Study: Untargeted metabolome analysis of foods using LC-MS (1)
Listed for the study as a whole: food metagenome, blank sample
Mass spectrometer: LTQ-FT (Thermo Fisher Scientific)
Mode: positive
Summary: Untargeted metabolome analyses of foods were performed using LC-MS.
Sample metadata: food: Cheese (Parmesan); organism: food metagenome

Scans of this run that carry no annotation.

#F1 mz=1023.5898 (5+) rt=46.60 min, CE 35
strong (>30%): 1899.4149 1964.4495 1989.4060 1969.3368 1988.2750 1990.5072 1937.4115 1922.2936 1915.3173 1972.9913

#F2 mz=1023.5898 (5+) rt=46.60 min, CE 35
strong (>30%): 1981.3749 1972.1179 1941.5242 1987.5936
medium (5-30%): 1931.6188 1988.2908 1943.4871 1937.7816 1966.3943 1929.7396

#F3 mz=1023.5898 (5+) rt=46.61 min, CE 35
strong (>30%): 1986.4402 1937.1566 1995.5707 1093.9221 1169.4026 1958.7854 1000.1984 991.7145 1983.6085 1005.9924

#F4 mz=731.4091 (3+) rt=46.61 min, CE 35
strong (>30%): 693.5269 660.4565 989.9116
medium (5-30%): 1995.3528 1991.0870 1946.3551 1940.3176 1997.7926 1965.4884 990.7339

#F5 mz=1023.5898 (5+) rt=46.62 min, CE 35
strong (>30%): 1965.7899 1988.9247 1990.7347 1897.2382 1987.0237
medium (5-30%): 1169.0419 991.3105 1093.7797 1959.3961 1986.1725

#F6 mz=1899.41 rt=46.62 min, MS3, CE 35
strong (>30%): 1891.1823 1884.3014 1859.3048
medium (5-30%): 1847.2345 1853.1633 1771.2435 1886.7166 1868.9878 1895.7828 1856.4323

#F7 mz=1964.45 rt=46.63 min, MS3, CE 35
strong (>30%): 1913.4221 1955.1101 1962.9214 1951.1123 1719.6472
medium (5-30%): 1932.1782 1871.4763 1934.7952 1960.7507 1956.8127

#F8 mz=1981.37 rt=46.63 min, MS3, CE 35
strong (>30%): 1922.6152 1936.4812 1927.5889 1960.0862 1957.5745 1935.2551
medium (5-30%): 1973.5413 1953.8083 1924.4658 1905.1382

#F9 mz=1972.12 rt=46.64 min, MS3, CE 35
strong (>30%): 1968.7642
medium (5-30%): 1967.3862 1955.8579 1942.3916 1945.4724 1928.4961 1969.9158
weak (<5%): 1954.0068 1941.4250 1962.1917

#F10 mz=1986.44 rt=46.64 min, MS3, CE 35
strong (>30%): 1976.5952 1964.8218 1968.3308 1983.2715 1953.4124 1898.6169 1852.1416
medium (5-30%): 1940.7971 1984.4524 1907.9377

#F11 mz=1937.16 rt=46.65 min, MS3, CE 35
strong (>30%): 1896.1082 1911.5686 1832.8982 1875.8081 1916.9473 1921.9402
medium (5-30%): 1908.6204 1915.2336 1874.1265 1929.4785

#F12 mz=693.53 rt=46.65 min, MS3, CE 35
strong (>30%): 660.5781 607.2244 655.1186 681.7512
medium (5-30%): 529.5330 644.5514 507.3665 484.2166 608.3692 520.3995

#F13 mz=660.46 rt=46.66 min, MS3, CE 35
strong (>30%): 631.4223 574.0486 605.2330 642.8901 530.7487 532.1573 648.5792 469.9391 441.6083 450.9633

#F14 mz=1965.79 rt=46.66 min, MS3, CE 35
strong (>30%): 1952.0742 1945.0520 1958.1196 1957.0769 1916.3035
medium (5-30%): 1954.3484 1844.8145 1964.2566 1937.8704 1857.5693

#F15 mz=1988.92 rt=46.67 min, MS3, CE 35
strong (>30%): 1904.7195 1921.2458 1946.5906 1940.7991 1980.8904
medium (5-30%): 1941.4871 1985.6379 1952.1387 1973.9683 1937.3562

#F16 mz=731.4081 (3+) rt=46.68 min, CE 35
strong (>30%): 693.5342 660.5076 989.9876
medium (5-30%): 1981.1633 1023.9714 1958.2042 654.8305 990.8367 967.4818 1961.2565

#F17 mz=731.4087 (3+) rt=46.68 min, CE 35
strong (>30%): 693.4548 660.3058 989.9515
medium (5-30%): 1976.0002 1981.0657 1986.8612 1970.7440 1977.9241 1023.9299 1821.9011

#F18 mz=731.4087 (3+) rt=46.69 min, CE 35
strong (>30%): 693.4182 660.5414 990.3748 694.1228
medium (5-30%): 1985.7325 1963.9135 989.6724 1947.3011 1957.0231 1023.8957

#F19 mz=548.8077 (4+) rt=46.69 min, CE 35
strong (>30%): 660.3713
medium (5-30%): 495.5600

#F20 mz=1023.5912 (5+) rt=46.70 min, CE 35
strong (>30%): 1982.4230 1984.0178 1995.1481
medium (5-30%): 1991.2800 1984.7346 1987.3951 1974.2753 1873.2721 1997.2848 1981.0790

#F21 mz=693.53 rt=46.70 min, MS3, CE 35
strong (>30%): 660.3749
medium (5-30%): 654.3808 529.5372 642.7542 661.0418 605.2576 607.2964 669.0204 575.7833 655.1678

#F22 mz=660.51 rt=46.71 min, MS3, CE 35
strong (>30%): 469.9155 605.2201 529.5291 619.6160 642.7294 591.4985 442.3475 416.4100 574.1555 644.0287

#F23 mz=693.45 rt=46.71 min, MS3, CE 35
strong (>30%): 660.2256 607.2269
medium (5-30%): 681.4235 529.6050 575.9665 654.3100 416.4799 660.8425 617.1050 450.5219

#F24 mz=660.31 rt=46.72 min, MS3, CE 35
strong (>30%): 642.7036 529.5201 648.7211 588.7125 526.5272 643.5170 470.6005 605.0687 617.0549
medium (5-30%): 644.1680

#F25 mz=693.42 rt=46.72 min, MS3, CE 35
strong (>30%): 660.5070
medium (5-30%): 681.6120 654.4946 529.5785 642.6573 669.0269 607.3459 540.7142 401.6096 617.4096

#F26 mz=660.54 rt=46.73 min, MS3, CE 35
strong (>30%): 642.8591 529.6091 416.4197 526.4926 574.0388
medium (5-30%): 540.4268 377.3281 610.6298 650.4790 654.3866

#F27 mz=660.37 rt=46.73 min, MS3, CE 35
strong (>30%): 642.5684 529.4708 526.5890 604.9985 643.8265 648.4091 483.9955 469.9277 573.9648 416.3708

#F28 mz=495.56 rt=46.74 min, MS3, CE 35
strong (>30%): 377.4710 265.3427 359.9139 450.4283
medium (5-30%): 402.2786 469.9545 399.3098 478.4698 277.1102 432.7604

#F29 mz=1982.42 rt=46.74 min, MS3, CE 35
strong (>30%): 1907.6689 1960.8132 1975.8914 1927.5476 1960.0752
medium (5-30%): 1942.8833 1932.4397 1934.3540 1935.4509 1891.1858

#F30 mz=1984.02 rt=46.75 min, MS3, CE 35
strong (>30%): 1970.4216 1908.8784 1955.2756 1975.3364 1976.0315 1859.2725 1937.6501
medium (5-30%): 1938.9954 1924.4663 1977.1360
